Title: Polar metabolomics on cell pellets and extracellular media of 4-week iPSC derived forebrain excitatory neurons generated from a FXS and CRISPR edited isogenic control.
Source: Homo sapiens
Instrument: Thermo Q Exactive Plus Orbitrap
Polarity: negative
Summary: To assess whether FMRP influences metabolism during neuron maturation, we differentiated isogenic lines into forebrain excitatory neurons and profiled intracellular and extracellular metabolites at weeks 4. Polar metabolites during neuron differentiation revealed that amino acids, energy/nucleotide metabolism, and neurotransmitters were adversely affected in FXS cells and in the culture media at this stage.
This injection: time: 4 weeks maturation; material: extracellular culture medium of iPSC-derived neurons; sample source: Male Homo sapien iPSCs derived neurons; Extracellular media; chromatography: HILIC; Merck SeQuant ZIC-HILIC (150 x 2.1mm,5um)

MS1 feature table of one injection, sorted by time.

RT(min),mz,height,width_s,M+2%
15.37,192.077,3.3e5,7,-
15.37,267.100,3.3e5,3,-
15.37,115.029,3.3e5,7,-
15.37,194.056,3.3e5,6,-
15.37,180.041,3.2e5,7,-
15.37,188.046,3.1e5,6,-
15.37,258.100,3.0e5,3,-
15.37,108.044,2.9e5,10,-
15.37,237.089,2.9e5,6,-
15.37,186.067,2.9e5,7,-
15.37,215.093,2.9e5,9,-
15.37,117.045,2.8e5,9,-
15.37,146.046,2.8e5,7,-
15.37,174.030,2.8e5,6,-
15.37,188.093,2.8e5,9,-
15.37,221.068,2.8e5,3,-
15.37,155.045,2.8e5,10,-
15.37,231.089,2.7e5,3,-
15.37,178.073,2.7e5,7,-
15.37,218.104,2.7e5,7,-
15.37,271.095,2.6e5,4,-
15.37,253.085,2.6e5,6,-
15.37,207.052,2.6e5,6,-
15.37,174.041,2.6e5,9,-
15.37,182.046,2.6e5,7,-
15.37,229.073,2.5e5,3,-
15.37,227.068,2.5e5,6,-
15.37,234.099,2.5e5,3,-
15.37,168.077,2.5e5,7,-
15.37,186.041,2.5e5,7,-
15.37,215.057,2.4e5,7,-
15.37,127.014,2.4e5,6,-
15.37,153.066,2.4e5,7,-
15.37,217.084,2.4e5,9,-
15.37,204.052,2.4e5,6,-
15.37,239.105,2.3e5,6,-
15.37,269.116,2.3e5,6,-
15.37,231.100,2.3e5,3,-
15.37,257.116,2.2e5,6,-
15.37,192.041,2.2e5,6,-
